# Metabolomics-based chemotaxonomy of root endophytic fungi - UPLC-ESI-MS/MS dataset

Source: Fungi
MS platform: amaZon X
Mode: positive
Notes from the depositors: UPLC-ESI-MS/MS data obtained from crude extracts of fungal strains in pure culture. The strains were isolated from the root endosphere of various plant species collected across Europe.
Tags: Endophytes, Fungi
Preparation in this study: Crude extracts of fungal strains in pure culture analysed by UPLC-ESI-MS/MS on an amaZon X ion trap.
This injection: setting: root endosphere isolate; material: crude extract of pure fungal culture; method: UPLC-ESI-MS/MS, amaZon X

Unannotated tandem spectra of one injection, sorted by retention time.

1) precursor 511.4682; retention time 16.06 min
283.1542 (70), 327.1438 (52), 343.0963 (72), 344.0958 (42), 449.1290 (35), 467.1282 (100), 492.3054 (37), 493.2537 (41), 494.3701 (61), 495.2224 (61)

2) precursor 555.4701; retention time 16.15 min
273.1074 (7), 323.3260 (5), 371.1828 (6), 461.3683 (13), 511.2021 (13), 519.3931 (100), 520.3925 (19), 521.3106 (8), 537.3138 (10), 539.3342 (5)

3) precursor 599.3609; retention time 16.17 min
254.9908 (9), 313.1428 (100), 433.2017 (53), 493.2644 (9), 511.2328 (12), 512.2392 (8), 555.1717 (28), 579.4182 (10), 595.3045 (10), 597.3314 (33)

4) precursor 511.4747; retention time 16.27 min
283.1033 (83), 303.1276 (69), 327.0978 (56), 343.1307 (100), 423.1760 (54), 425.0413 (46), 465.1164 (66), 467.1505 (64), 493.3756 (38), 495.3132 (93)

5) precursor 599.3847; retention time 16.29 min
313.1475 (46), 333.1402 (27), 433.2015 (100), 512.2295 (26), 512.8996 (22), 514.9282 (23), 555.2565 (89), 556.1929 (35), 581.2028 (59), 597.2751 (77)

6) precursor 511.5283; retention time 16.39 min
283.1818 (85), 327.1872 (82), 343.1124 (69), 371.1555 (85), 439.3057 (49), 449.1861 (56), 455.2109 (41), 467.1172 (100), 493.1772 (72), 495.3890 (73)

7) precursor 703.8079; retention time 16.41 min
263.0330 (10), 285.0888 (6), 419.1005 (39), 542.4593 (5), 563.4421 (13), 569.3329 (100), 570.3511 (26), 571.3121 (6), 617.4546 (7), 635.5095 (6)

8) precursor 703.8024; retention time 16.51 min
263.1093 (26), 350.1635 (39), 364.1406 (25), 419.1523 (69), 555.2025 (57), 563.4646 (83), 569.3049 (100), 577.2111 (46), 644.1972 (23), 658.3697 (23)

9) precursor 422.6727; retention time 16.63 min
134.0588 (11), 148.0979 (14), 296.2266 (4), 322.2130 (6), 336.2212 (100), 337.2651 (35), 338.2350 (5), 350.2730 (13), 351.2689 (7), 377.3192 (4)

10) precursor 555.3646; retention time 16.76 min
297.2025 (53), 371.0617 (43), 372.1915 (31), 387.1120 (41), 413.2115 (56), 428.2651 (71), 511.2229 (100), 537.3241 (60), 538.2769 (51), 539.5101 (56)

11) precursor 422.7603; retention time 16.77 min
134.0726 (9), 148.0605 (10), 296.2504 (5), 322.2264 (8), 336.2288 (100), 337.2110 (30), 338.2812 (4), 350.2474 (13), 351.2650 (7), 378.2338 (5)

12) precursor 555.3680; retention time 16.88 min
259.0410 (26), 327.1201 (34), 371.1651 (100), 423.1758 (39), 468.2578 (27), 474.1160 (28), 511.2174 (90), 537.4119 (74), 539.3481 (30), 553.2430 (41)

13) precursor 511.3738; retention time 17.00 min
256.2426 (26), 283.1263 (84), 303.1340 (24), 324.3450 (31), 327.1192 (44), 343.0864 (100), 371.1579 (31), 427.8700 (21), 467.1516 (44), 495.2533 (50)

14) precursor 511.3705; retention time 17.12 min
253.2094 (39), 283.0781 (100), 302.9900 (42), 327.1408 (85), 343.0473 (89), 370.9859 (49), 465.2253 (85), 467.2925 (75), 491.2921 (86), 495.3147 (65)

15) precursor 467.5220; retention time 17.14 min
239.1052 (48), 259.0897 (45), 283.0976 (67), 421.2882 (100), 422.2716 (27), 423.1346 (89), 449.1989 (38), 450.2787 (29), 451.2498 (64), 464.2169 (28)

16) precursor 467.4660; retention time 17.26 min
135.1115 (41), 239.1350 (91), 259.1638 (100), 283.1088 (99), 355.0627 (77), 409.3865 (47), 421.4867 (62), 423.1637 (81), 451.2219 (84), 465.1950 (46)

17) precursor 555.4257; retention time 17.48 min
259.1471 (24), 347.1092 (30), 467.2334 (28), 487.3056 (20), 509.3402 (23), 511.2148 (100), 521.2842 (23), 537.2533 (56), 538.3929 (22), 539.2960 (43)

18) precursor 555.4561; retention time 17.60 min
222.0130 (25), 387.1013 (36), 467.3040 (23), 494.3326 (22), 507.4910 (20), 511.2171 (100), 512.2805 (41), 519.0166 (20), 537.2399 (34), 538.2947 (31)

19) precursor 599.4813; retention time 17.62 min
330.8279 (21), 405.1641 (20), 423.2573 (25), 433.3182 (23), 453.1091 (21), 462.3656 (27), 526.1469 (25), 537.2501 (81), 555.2668 (100), 581.2676 (23)

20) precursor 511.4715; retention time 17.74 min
254.2541 (25), 271.9358 (22), 327.2100 (27), 371.1462 (38), 377.3982 (29), 465.2954 (20), 467.1809 (100), 468.3016 (25), 491.6769 (27), 495.3109 (27)

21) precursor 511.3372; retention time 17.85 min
256.2646 (71), 271.8321 (65), 283.1482 (69), 327.1596 (100), 467.1826 (82), 469.0837 (93), 487.0958 (63), 489.7777 (90), 491.7924 (82), 495.2021 (79)

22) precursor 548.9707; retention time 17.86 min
282.2269 (13), 292.2547 (100), 293.3006 (14), 298.3365 (35), 300.2863 (32), 318.2620 (12), 398.2678 (10), 530.5095 (31), 532.4493 (25), 533.2017 (30)

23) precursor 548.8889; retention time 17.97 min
282.2803 (20), 290.2261 (12), 292.2106 (100), 293.2357 (13), 300.2621 (35), 318.2694 (19), 398.3996 (11), 530.4517 (15), 532.4727 (25), 533.1865 (37)

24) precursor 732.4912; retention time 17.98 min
591.4989 (100), 592.4459 (42)

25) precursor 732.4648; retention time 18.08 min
591.4954 (100), 592.4594 (45)

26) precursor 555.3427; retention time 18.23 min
222.0884 (29), 406.3637 (23), 407.0843 (25), 493.2493 (23), 511.1968 (100), 523.5688 (21), 531.6937 (22), 537.2189 (20), 538.4822 (43), 541.6159 (36)

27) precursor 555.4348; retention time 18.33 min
455.1051 (49), 511.2319 (100), 512.1585 (54), 517.5234 (49), 524.7340 (46), 531.1490 (42), 533.6116 (53), 538.0720 (53), 538.5492 (100), 539.4140 (44)

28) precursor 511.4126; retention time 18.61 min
467.1965 (52), 491.0951 (100), 491.8474 (43), 494.9178 (45), 495.5335 (79), 500.1380 (49), 500.3397 (53), 501.3346 (41), 502.9894 (89), 504.0990 (46)

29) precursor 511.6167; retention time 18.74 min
467.2359 (51), 471.6796 (32), 488.5230 (35), 490.5149 (35), 491.7599 (55), 492.3278 (59), 493.2372 (100), 499.8146 (48), 500.7101 (53), 503.7249 (50)

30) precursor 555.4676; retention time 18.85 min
361.8378 (52), 489.8344 (36), 509.0563 (40), 511.2446 (100), 512.2455 (43), 522.9020 (36), 533.9073 (43), 539.5564 (49), 543.0648 (36), 544.1781 (42)

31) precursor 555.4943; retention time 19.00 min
494.2156 (36), 509.7136 (34), 510.6685 (40), 511.2076 (100), 531.7672 (56), 533.6274 (43), 536.1267 (51), 538.2719 (45), 548.1407 (48), 552.0256 (34)

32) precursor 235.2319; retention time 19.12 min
147.0482 (41), 157.0714 (39), 159.0781 (55), 175.0837 (72), 176.0338 (36), 185.0587 (51), 189.0325 (100), 191.1080 (90), 203.0331 (76), 207.0722 (35)

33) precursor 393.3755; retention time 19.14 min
199.1023 (19), 241.1075 (12), 267.0465 (21), 267.2197 (12), 268.1642 (100), 269.0815 (32), 270.1323 (11), 311.0531 (11), 377.0070 (12), 384.2354 (32)

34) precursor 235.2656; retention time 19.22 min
157.0632 (46), 159.1037 (100), 161.0117 (45), 173.0876 (41), 175.0582 (49), 176.0728 (57), 179.0326 (20), 189.0845 (90), 191.1091 (38), 203.1142 (52)

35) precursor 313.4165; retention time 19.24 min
109.0740 (100), 138.9460 (58), 186.9907 (43), 201.0532 (34), 248.7724 (34), 257.2007 (61), 257.9594 (28), 267.1780 (31), 282.0229 (40), 292.8034 (27)

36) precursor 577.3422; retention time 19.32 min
298.1473 (96), 401.1466 (84), 471.3037 (40), 489.1496 (64), 490.2422 (50), 511.0599 (48), 513.3344 (100), 517.9600 (46), 555.5535 (43), 556.5848 (47)

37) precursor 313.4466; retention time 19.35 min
103.1041 (63), 109.1099 (55), 238.8352 (36), 257.2827 (94), 284.8134 (27), 289.7295 (100), 293.9900 (28), 294.3612 (29), 295.1156 (30), 296.9999 (29)
